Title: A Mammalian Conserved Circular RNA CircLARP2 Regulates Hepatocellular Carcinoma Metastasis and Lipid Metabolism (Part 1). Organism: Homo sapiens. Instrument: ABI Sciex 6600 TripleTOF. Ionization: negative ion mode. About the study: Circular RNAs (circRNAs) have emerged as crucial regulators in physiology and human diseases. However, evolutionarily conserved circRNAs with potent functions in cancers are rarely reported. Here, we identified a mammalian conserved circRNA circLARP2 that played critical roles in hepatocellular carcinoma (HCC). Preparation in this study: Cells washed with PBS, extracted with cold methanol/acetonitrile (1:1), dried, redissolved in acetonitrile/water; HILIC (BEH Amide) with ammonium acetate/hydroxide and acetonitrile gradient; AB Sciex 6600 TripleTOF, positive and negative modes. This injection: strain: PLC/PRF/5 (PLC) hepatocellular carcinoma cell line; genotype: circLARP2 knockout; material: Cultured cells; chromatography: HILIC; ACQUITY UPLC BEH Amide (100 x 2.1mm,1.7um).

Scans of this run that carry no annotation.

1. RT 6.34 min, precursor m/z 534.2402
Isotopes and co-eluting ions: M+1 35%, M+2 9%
low [0-15%]:
86.9920 / 113.0313 / 173.0955 / 253.0835 / 270.1080 / 287.1387 / 314.1314 / 371.1717 / 400.1855 / 430.1918 / 433.1784 / 433.1960 / 444.1969 / 444.2295 / 472.2051 / 516.2297 / 517.2135
mid [15-50%]:
134.0447 / 414.2061 / 490.2115
high [50-100%]:
370.1734 / 534.2433

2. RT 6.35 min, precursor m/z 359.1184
low [0-15%]:
85.0270 / 87.0065 / 99.0079 / 117.0203 / 123.0562 / 125.0264 / 141.0213 / 145.0967 / 159.0311 / 177.0407 / 272.0979
mid [15-50%]:
161.0451
high [50-100%]:
179.0563

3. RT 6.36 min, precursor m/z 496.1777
low [0-15%]:
89.0274 / 101.0244 / 113.0269 / 155.0622 / 161.0398 / 179.0525 / 197.0897 / 242.0849
high [50-100%]:
154.0612

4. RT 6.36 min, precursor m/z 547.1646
low [0-15%]:
366.1027 / 368.1057
high [50-100%]:
367.1062

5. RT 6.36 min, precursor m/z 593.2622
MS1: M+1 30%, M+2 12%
low [0-15%]:
113.0210 / 141.0112 / 148.0550 / 163.0664 / 196.0731 / 328.1666 / 348.1248 / 462.1558 / 462.1739 / 547.2449 / 591.3883
mid [15-50%]:
130.0871 / 227.1055
high [50-100%]:
327.1619 / 367.1009 / 593.2692

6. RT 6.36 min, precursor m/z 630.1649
mid [15-50%]:
130.0838 / 196.0672 / 210.0736 / 224.0981 / 339.0843 / 367.1009 / 376.1398 / 488.9496 / 548.0966
high [50-100%]:
227.1055 / 327.1568 / 327.1670 / 342.1366 / 376.1207 / 454.1107 / 552.1602 / 593.2349 / 593.2966

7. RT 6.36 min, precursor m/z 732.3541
low [0-15%]:
584.3123 / 585.3113 / 644.3041 / 644.3291 / 689.3231 / 700.3346 / 700.3680 / 701.3278 / 701.3762 / 730.0494
mid [15-50%]:
688.3347
high [50-100%]:
214.0452 / 732.3481

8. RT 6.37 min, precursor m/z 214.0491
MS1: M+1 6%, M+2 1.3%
low [0-15%]:
140.0102 / 152.9974
high [50-100%]:
78.9577

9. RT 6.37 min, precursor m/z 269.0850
low [0-15%]:
128.0358 / 152.9956 / 179.0412
mid [15-50%]:
140.0119
high [50-100%]:
78.9577

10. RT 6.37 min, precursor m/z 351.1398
low [0-15%]:
59.0147 / 72.0095 / 80.9187 / 101.0287 / 108.0574 / 110.0693 / 131.0439 / 131.0826 / 136.0565 / 137.0351 / 140.0085 / 143.0492 / 152.9904 / 157.0580 / 171.1341 / 176.0437 / 191.0510 / 245.0101 / 263.0126 / 289.0683
mid [15-50%]:
214.0534
high [50-100%]:
154.0612

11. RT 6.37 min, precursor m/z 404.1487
low [0-15%]:
70.0296 / 83.0126 / 89.0247 / 100.0354 / 177.0313 / 179.0562 / 183.0740 / 187.0383 / 187.0556 / 187.0826 / 205.0532 / 211.0849 / 214.0472 / 229.0854 / 259.1077 / 300.1427 / 349.0876 / 349.1033 / 356.1085 / 374.1312
mid [15-50%]:
61.9884
high [50-100%]:
367.1061

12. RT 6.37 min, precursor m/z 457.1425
low [0-15%]:
101.0216 / 113.0224 / 113.0359 / 179.0506 / 183.0721 / 205.0612 / 211.0849 / 229.0812 / 236.0301 / 241.0955
mid [15-50%]:
89.0287 / 115.0029 / 118.0531 / 154.0559 / 205.0491 / 214.0431 / 229.0982 / 259.1031 / 277.0642 / 367.1331 / 457.1489
high [50-100%]:
367.1142

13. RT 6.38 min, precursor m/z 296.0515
low [0-15%]:
96.9688 / 99.0051 / 141.0129 / 152.9939 / 171.0073 / 215.0454
mid [15-50%]:
140.0135 / 214.0513
high [50-100%]:
78.9577

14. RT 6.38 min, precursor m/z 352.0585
mid [15-50%]:
93.0451 / 99.0583 / 114.0525 / 152.9922 / 174.0841 / 188.9437 / 207.1289
high [50-100%]:
78.9589 / 98.0609 / 140.0119 / 143.0424 / 154.0612 / 176.0381 / 214.0472

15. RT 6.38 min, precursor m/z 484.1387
low [0-15%]:
78.9602 / 140.0119 / 152.9922
high [50-100%]:
214.0472

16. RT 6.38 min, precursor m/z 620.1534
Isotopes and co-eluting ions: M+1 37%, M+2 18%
low [0-15%]:
134.0480 / 140.0069 / 188.0332 / 225.0329 / 248.0547 / 269.0123 / 367.0927 / 367.1196 / 381.9200 / 384.0897 / 384.1172 / 405.0973 / 451.0913
high [50-100%]:
214.0472 / 383.1044

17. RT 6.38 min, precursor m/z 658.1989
low [0-15%]:
215.0516
high [50-100%]:
214.0472

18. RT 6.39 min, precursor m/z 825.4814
low [0-15%]:
140.0035 / 141.0146 / 152.9956 / 391.0828 / 391.1051 / 451.0734 / 506.0548 / 589.0634 / 604.3130 / 658.3359 / 702.9062 / 702.9398 / 703.9162 / 743.0836 / 765.0380 / 765.0807 / 781.3973 / 782.4425 / 782.4622
mid [15-50%]:
214.0513
high [50-100%]:
781.4484 / 825.4713

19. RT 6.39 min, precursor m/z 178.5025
low [0-15%]:
43.0221 / 45.0019 / 55.0217 / 57.0379 / 69.0361 / 73.0326 / 79.0201 / 83.0165 / 89.0247 / 95.0209 / 97.0325 / 101.0287 / 117.0218 / 125.0265 / 141.0263 / 161.0505
mid [15-50%]:
41.0049 / 59.0158 / 85.0309 / 99.0093
high [50-100%]:
71.0150 / 87.0105

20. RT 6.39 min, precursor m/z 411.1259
low [0-15%]:
78.9564 / 131.0826 / 137.0351 / 140.0086 / 153.0009 / 215.0537
mid [15-50%]:
154.0612
high [50-100%]:
214.0473

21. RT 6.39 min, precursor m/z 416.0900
low [0-15%]:
152.9939 / 154.0542 / 174.9752 / 179.0469 / 196.0436 / 203.9982 / 215.0496 / 386.2380
mid [15-50%]:
140.0102 / 161.9880 / 234.0139
high [50-100%]:
78.9602 / 214.0514 / 236.0302

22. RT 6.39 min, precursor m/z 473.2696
low [0-15%]:
78.9577 / 140.0152 / 152.9922 / 443.2560 / 473.2686
high [50-100%]:
214.0473

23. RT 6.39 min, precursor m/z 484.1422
low [0-15%]:
78.9589 / 140.0102 / 269.0239 / 473.2656
high [50-100%]:
214.0493

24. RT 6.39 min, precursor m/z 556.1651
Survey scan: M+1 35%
high [50-100%]:
214.0473

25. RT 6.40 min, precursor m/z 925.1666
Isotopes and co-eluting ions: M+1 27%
low [0-15%]:
452.0888 / 688.1320
mid [15-50%]:
214.0473
high [50-100%]:
451.0855 / 925.1622

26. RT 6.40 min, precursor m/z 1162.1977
low [0-15%]:
214.0493 / 452.0739 / 452.0948 / 688.1209 / 925.1494 / 926.1626 / 1158.5378
mid [15-50%]:
451.0855
high [50-100%]:
1162.2042

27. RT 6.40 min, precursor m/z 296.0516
low [0-15%]:
141.0146 / 154.0002 / 171.0000
mid [15-50%]:
152.9939
high [50-100%]:
78.9614 / 140.0119 / 214.0493

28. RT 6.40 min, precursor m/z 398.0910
low [0-15%]:
78.9602 / 87.0563 / 99.0415 / 101.0230 / 131.0392 / 141.0163 / 143.0341 / 152.9939 / 161.0737
mid [15-50%]:
140.0086 / 161.0558
high [50-100%]:
214.0493

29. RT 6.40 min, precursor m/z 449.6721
mid [15-50%]:
153.0009 / 177.0388 / 213.0165 / 214.0452 / 214.0535
high [50-100%]:
195.0533

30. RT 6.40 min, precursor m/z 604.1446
low [0-15%]:
214.0452 / 366.1027 / 368.1111 / 389.1873 / 449.0078 / 586.1752 / 604.1405
high [50-100%]:
367.1036

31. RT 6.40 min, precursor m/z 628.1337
low [0-15%]:
154.0612 / 215.0373 / 215.0476 / 391.0413 / 451.0825 / 451.1094 / 584.2546 / 584.3022
mid [15-50%]:
367.1063
high [50-100%]:
214.0493 / 391.0996

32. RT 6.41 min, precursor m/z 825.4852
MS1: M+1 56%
low [0-15%]:
449.6690 / 452.0948 / 473.2870 / 588.0920 / 688.0952 / 688.1136 / 688.1504 / 689.1202 / 703.9947 / 782.4781
mid [15-50%]:
781.4722
high [50-100%]:
214.0493 / 451.0855

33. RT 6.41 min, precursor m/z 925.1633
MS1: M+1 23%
low [0-15%]:
214.0452 / 452.0918 / 688.1209
high [50-100%]:
451.0855 / 925.1622

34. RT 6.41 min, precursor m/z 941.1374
low [0-15%]:
452.0739 / 467.0623 / 689.1091 / 689.1534 / 704.0879 / 704.1103 / 926.1455
mid [15-50%]:
214.0432 / 925.1537
high [50-100%]:
451.0855 / 688.1246 / 941.1252

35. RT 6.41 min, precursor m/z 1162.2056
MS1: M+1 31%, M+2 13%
low [0-15%]:
214.0535 / 451.0825 / 688.1246 / 925.1580 / 926.1669 / 941.1554 / 1158.5092
high [50-100%]:
1162.1995

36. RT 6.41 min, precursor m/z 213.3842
low [0-15%]:
140.0135 / 152.9991
high [50-100%]:
78.9601

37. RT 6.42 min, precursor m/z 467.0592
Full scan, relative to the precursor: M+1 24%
low [0-15%]:
78.9576 / 140.0118 / 152.9921
high [50-100%]:
214.0472

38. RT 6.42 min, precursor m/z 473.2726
low [0-15%]:
78.9576 / 130.0645 / 140.0118 / 145.0611 / 152.9939 / 154.0663 / 201.1383 / 214.1561 / 215.0536 / 231.1380 / 258.1382 / 276.9144 / 276.9308 / 337.9750 / 342.2559 / 350.9539 / 399.2725 / 455.2580
mid [15-50%]:
213.1333 / 443.2646
high [50-100%]:
214.0472 / 473.2684

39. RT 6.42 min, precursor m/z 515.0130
low [0-15%]:
140.0018 / 152.9921 / 213.1354 / 214.0328 / 227.9596 / 231.1444 / 236.0300 / 258.1382 / 278.0918 / 429.2423 / 455.2669 / 471.2469 / 473.2317 / 497.2145
mid [15-50%]:
443.2528
high [50-100%]:
214.0533 / 299.9431 / 473.2653

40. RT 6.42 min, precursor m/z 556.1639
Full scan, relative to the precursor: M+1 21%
low [0-15%]:
140.0085
high [50-100%]:
214.0472

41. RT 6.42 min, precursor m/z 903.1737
low [0-15%]:
140.0101 / 451.0792 / 627.0582 / 666.1027 / 666.1281 / 689.1087
mid [15-50%]:
688.1205
high [50-100%]:
214.0472 / 903.1636

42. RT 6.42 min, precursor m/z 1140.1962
low [0-15%]:
214.0410 / 214.0595 / 451.0763 / 556.3412 / 666.0991 / 689.1198 / 864.0665 / 903.1932 / 904.1520 / 904.1901 / 925.0804 / 925.1275 / 925.1531 / 926.1492 / 1136.5891
mid [15-50%]:
688.1058 / 903.1678
high [50-100%]:
1140.1921

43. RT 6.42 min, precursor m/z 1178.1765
low [0-15%]:
214.0430 / 451.0673 / 666.1390 / 688.0652 / 688.0910 / 688.1279 / 688.1537 / 689.1161 / 704.0540 / 704.0837 / 704.1061 / 704.5574 / 903.1214 / 903.1848 / 922.1894 / 922.2449 / 925.0933 / 925.1446 / 926.1578 / 941.1290 / 942.1336
high [50-100%]:
1178.1665

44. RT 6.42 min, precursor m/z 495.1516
low [0-15%]:
78.9601 / 101.0230 / 118.0485 / 118.0592 / 119.0276 / 119.9492 / 140.0068 / 152.9921 / 154.0768 / 174.9751 / 176.0418 / 190.0656 / 213.0472 / 215.0495 / 227.0609 / 242.8834 / 280.1083 / 316.9144 / 465.1721
mid [15-50%]:
154.0611
high [50-100%]:
214.0451 / 216.0542

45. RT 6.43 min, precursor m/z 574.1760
low [0-15%]:
118.0531 / 140.0101 / 152.9939 / 154.0541 / 154.0646 / 190.0578 / 215.0454 / 216.0521 / 280.1130 / 293.0885 / 359.1057 / 359.1297 / 372.9334 / 491.9990 / 530.2335
high [50-100%]:
214.0492

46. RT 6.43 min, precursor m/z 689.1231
low [0-15%]:
78.9576 / 140.0168 / 453.0869 / 473.2806 / 474.2715 / 666.0519 / 666.0882
mid [15-50%]:
215.0515 / 689.1271
high [50-100%]:
214.0472 / 451.0822 / 452.0825

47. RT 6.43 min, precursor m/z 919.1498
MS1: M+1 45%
low [0-15%]:
215.0495 / 451.0852 / 453.0899 / 467.0378 / 621.0523 / 643.0347 / 666.0701 / 666.1245 / 666.1462 / 667.1149 / 682.0705 / 682.1108 / 689.1235 / 704.0427 / 704.0837 / 705.0684 / 858.0425 / 858.9236 / 858.9771
mid [15-50%]:
214.0472 / 452.0885
high [50-100%]:
919.1410

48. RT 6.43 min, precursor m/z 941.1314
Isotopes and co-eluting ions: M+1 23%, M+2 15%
low [0-15%]:
78.9589 / 214.0677 / 451.0404 / 452.0825 / 452.0975 / 689.1309 / 704.0987 / 919.1197 / 919.1410
mid [15-50%]:
214.0430 / 467.0560
high [50-100%]:
451.0882 / 688.1132 / 941.1246

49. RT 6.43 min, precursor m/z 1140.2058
low [0-15%]:
452.0855 / 689.1235 / 704.0837 / 710.0769 / 903.1172 / 920.1296 / 925.0890 / 926.1406 / 941.4264 / 942.0991 / 1079.9042
mid [15-50%]:
214.0472 / 214.0533 / 467.0469 / 903.1552 / 925.1318 / 925.2001 / 941.0945 / 941.1117 / 941.1678
high [50-100%]:
451.0852 / 688.1353

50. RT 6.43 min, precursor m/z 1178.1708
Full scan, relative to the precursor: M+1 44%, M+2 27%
low [0-15%]:
214.0513 / 451.0852 / 467.0591 / 688.1242 / 689.1198 / 704.0987 / 926.1193 / 926.1449 / 941.0600 / 941.1333 / 1056.0447 / 1117.0852 / 1118.0059 / 1118.0435 / 1140.2064 / 1141.1887 / 1174.4219 / 1174.4460 / 1174.4845
mid [15-50%]:
925.1531
high [50-100%]:
1178.1761

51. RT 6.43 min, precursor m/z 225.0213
low [0-15%]:
41.9960 / 44.9953 / 71.0161 / 74.0218 / 81.0439 / 84.0425 / 86.0263 / 87.0511 / 88.0358 / 88.0437 / 89.0207 / 102.0509 / 121.9861 / 143.0458 / 174.0786
mid [15-50%]:
59.0126 / 79.9547 / 110.0722 / 128.0326
high [50-100%]:
80.9617

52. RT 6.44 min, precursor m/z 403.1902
mid [15-50%]:
78.9539 / 81.9941 / 114.0180 / 131.0761 / 140.0052 / 143.0408 / 156.0698 / 158.9301 / 166.9887 / 214.0513 / 269.1183 / 287.1245 / 317.1446 / 329.1447 / 359.1563
high [50-100%]:
61.9873 / 173.1066

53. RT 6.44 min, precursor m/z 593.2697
low [0-15%]:
113.0299 / 173.1066 / 196.0711 / 227.1033 / 328.1614 / 329.1472 / 348.1273 / 356.1748 / 379.0886 / 549.2483
mid [15-50%]:
130.0902 / 214.0493
high [50-100%]:
327.1669 / 593.2689

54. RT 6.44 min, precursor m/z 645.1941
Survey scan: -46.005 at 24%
low [0-15%]:
119.0322 / 130.0934 / 143.0508 / 187.0729 / 214.0431 / 364.1372 / 378.1480 / 407.9984 / 409.1685 / 593.2587 / 645.2030
high [50-100%]:
408.1602

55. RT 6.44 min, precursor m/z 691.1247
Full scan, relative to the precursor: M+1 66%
low [0-15%]:
152.9904 / 321.1232 / 409.0406 / 409.1458 / 432.9388 / 451.0734 / 454.1045 / 454.2063 / 477.0788 / 548.9421 / 568.9230
mid [15-50%]:
214.0431 / 215.0413 / 216.0501 / 452.0886 / 453.0810 / 454.0836 / 509.9788
high [50-100%]:
408.1516

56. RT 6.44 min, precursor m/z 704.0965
low [0-15%]:
215.0495 / 452.0856 / 467.0591 / 644.0543 / 644.1077 / 704.0951
high [50-100%]:
214.0493 / 451.0793

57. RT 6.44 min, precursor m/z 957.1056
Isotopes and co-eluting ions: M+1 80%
low [0-15%]:
214.0616 / 215.0434 / 312.0182 / 451.0316 / 452.0736 / 484.0247 / 644.1255 / 704.1287 / 720.1058 / 742.1569 / 743.1180
mid [15-50%]:
214.0575 / 467.0500 / 467.0713 / 704.0615 / 704.0839 / 704.1100 / 743.0950 / 897.0006 / 897.0301 / 957.0983
high [50-100%]:
451.0853

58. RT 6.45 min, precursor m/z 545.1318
mid [15-50%]:
119.0261 / 170.0421 / 195.0434 / 220.0775 / 290.0893 / 308.0990 / 308.1508 / 324.0457 / 357.9856 / 501.2584
high [50-100%]:
87.0104 / 214.0493

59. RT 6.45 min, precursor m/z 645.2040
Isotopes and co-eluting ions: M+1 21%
low [0-15%]:
187.0768 / 321.1207 / 364.1265 / 378.1535 / 406.8780 / 407.9984 / 409.1600 / 645.1995
mid [15-50%]:
214.0493
high [50-100%]:
408.1630

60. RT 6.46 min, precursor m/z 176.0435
high [50-100%]:
81.0414

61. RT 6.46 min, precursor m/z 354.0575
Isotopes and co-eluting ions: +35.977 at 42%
low [0-15%]:
143.0508 / 154.0629 / 215.0351
mid [15-50%]:
78.9626 / 152.9974 / 162.0166 / 162.0273
high [50-100%]:
73.0314 / 117.0218 / 140.0102 / 214.0472

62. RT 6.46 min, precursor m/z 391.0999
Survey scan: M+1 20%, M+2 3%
low [0-15%]:
78.9577 / 137.0351 / 152.9956
mid [15-50%]:
140.0135
high [50-100%]:
154.0629 / 214.0472

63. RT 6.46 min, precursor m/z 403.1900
low [0-15%]:
61.9873 / 78.9577 / 100.0340 / 126.0166 / 136.0515 / 137.0367 / 140.0135 / 152.9956 / 153.0078 / 155.0446 / 158.9283 / 171.0036 / 173.0992 / 243.1441 / 243.1529 / 269.1229 / 287.1221 / 287.1364 / 329.1472 / 329.1625
high [50-100%]:
154.0629 / 214.0452
